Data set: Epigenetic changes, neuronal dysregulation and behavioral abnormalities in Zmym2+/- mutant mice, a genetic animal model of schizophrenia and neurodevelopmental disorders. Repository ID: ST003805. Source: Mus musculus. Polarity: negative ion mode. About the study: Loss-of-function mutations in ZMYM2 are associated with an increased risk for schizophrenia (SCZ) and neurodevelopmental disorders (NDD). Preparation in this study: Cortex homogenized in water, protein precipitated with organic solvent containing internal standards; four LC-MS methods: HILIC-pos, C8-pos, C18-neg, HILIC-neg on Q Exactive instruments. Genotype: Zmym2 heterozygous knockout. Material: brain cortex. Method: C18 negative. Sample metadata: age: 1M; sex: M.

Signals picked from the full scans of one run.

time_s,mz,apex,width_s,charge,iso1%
3,212.045,4.1e5,5,-,-
10,214.079,5.7e5,9,-,-
10,212.052,3.1e5,2,-,-
11,126.964,4.6e5,6,-,-
11,212.044,3.3e5,1,-,-
11,212.101,3.3e5,2,1,15
11,212.108,3.9e5,3,-,-
12,108.022,5.9e5,8,-,-
13,214.080,5.9e5,6,-,-
15,126.964,4.6e5,7,-,-
17,214.079,5.1e5,4,-,-
17,212.061,6.0e5,17,1,22
18,212.042,3.6e5,2,1,10
18,212.102,3.3e5,3,-,-
18,214.080,5.8e5,3,-,-
19,212.046,4.5e5,2,-,-
19,212.106,3.2e5,4,-,-
20,107.036,3.4e5,1,-,-
20,171.067,3.2e5,2,-,-
20,241.899,1.5e6,1,-,-
20,195.906,5.9e5,1,-,-
20,188.912,4.4e5,10,-,-
20,207.918,3.5e5,1,-,-
20,144.923,3.5e5,12,-,-
20,240.911,3.2e5,1,-,-
21,213.078,9.7e5,6,-,-
21,98.956,9.2e5,9,-,-
21,325.184,8.9e5,3,-,-
21,140.986,6.7e5,2,-,-
21,243.899,6.1e5,7,-,-
21,164.947,3.2e5,11,-,-
21,188.986,5.4e5,12,-,-
21,180.912,4.4e5,15,-,-
22,103.920,7.5e5,7,-,-
22,146.962,3.5e5,8,-,-
22,121.029,4.5e5,19,1,10
22,187.905,4.8e5,12,-,-
23,140.986,6.8e5,2,-,-
25,88.988,7.5e5,10,-,-
25,87.925,6.4e5,6,-,-
25,163.986,3.3e5,13,-,-
25,231.894,6.2e5,12,-,-
27,208.936,3.6e5,15,-,-
27,172.991,1.8e6,11,-,-
29,186.970,3.6e5,8,-,-
29,87.008,3.6e5,12,-,-
29,152.986,3.5e5,12,-,-
29,180.981,1.5e6,12,1,4
29,122.976,7.5e5,7,-,-
29,103.920,7.2e5,1,-,-
29,220.976,5.0e5,12,-,-
29,210.992,4.4e5,12,1,7
29,117.019,3.2e5,12,-,-
30,196.976,2.5e6,12,-,-
30,140.986,7.5e5,8,-,-
30,226.986,4.4e5,12,-,-
30,103.920,6.9e5,3,-,-
30,87.925,6.6e5,5,-,-
32,232.922,3.9e5,5,-,-
32,225.926,3.9e5,4,-,-
32,307.940,1.1e6,3,-,-
32,136.940,1.0e6,4,-,-
32,294.893,3.2e5,3,-,-
33,286.974,2.9e6,3,1,26
33,288.936,2.2e6,3,1,11
33,244.964,1.7e6,3,1,27
33,291.946,1.5e6,3,1,18
33,303.964,1.2e6,3,1,26
33,386.939,9.6e5,2,-,-
33,278.915,8.6e5,3,1,25
33,322.941,7.6e5,3,1,31
33,261.954,7.3e5,3,1,24
33,402.916,6.4e5,3,1,29
33,270.943,5.9e5,3,1,22
33,416.932,5.1e5,2,1,36
33,258.979,4.4e5,3,1,24
33,262.930,4.3e5,3,-,-
33,278.944,4.0e5,3,1,24
33,186.974,3.4e5,3,-,-
33,130.984,1.9e6,3,1,12
33,172.994,1.7e6,3,1,16
33,302.952,1.1e6,3,1,12
33,400.954,7.2e5,2,1,44
33,188.971,6.4e5,15,-,-
33,300.990,4.8e5,3,1,31
33,387.940,4.1e5,2,-,-
33,388.936,3.6e5,2,1,32
33,320.954,5.5e5,3,1,28
33,174.956,2.7e6,15,1,3
33,164.935,1.7e6,4,-,-
33,290.950,1.5e6,3,-,-
33,114.989,1.4e6,3,1,12
33,308.936,1.1e6,3,1,17
33,156.963,8.7e5,4,1,12
33,305.926,8.6e5,3,1,14
33,191.946,7.5e5,15,-,-
33,208.961,6.5e5,4,-,-
33,307.907,6.4e5,2,1,31
33,324.897,6.2e5,3,1,23
33,148.950,5.0e5,4,1,13
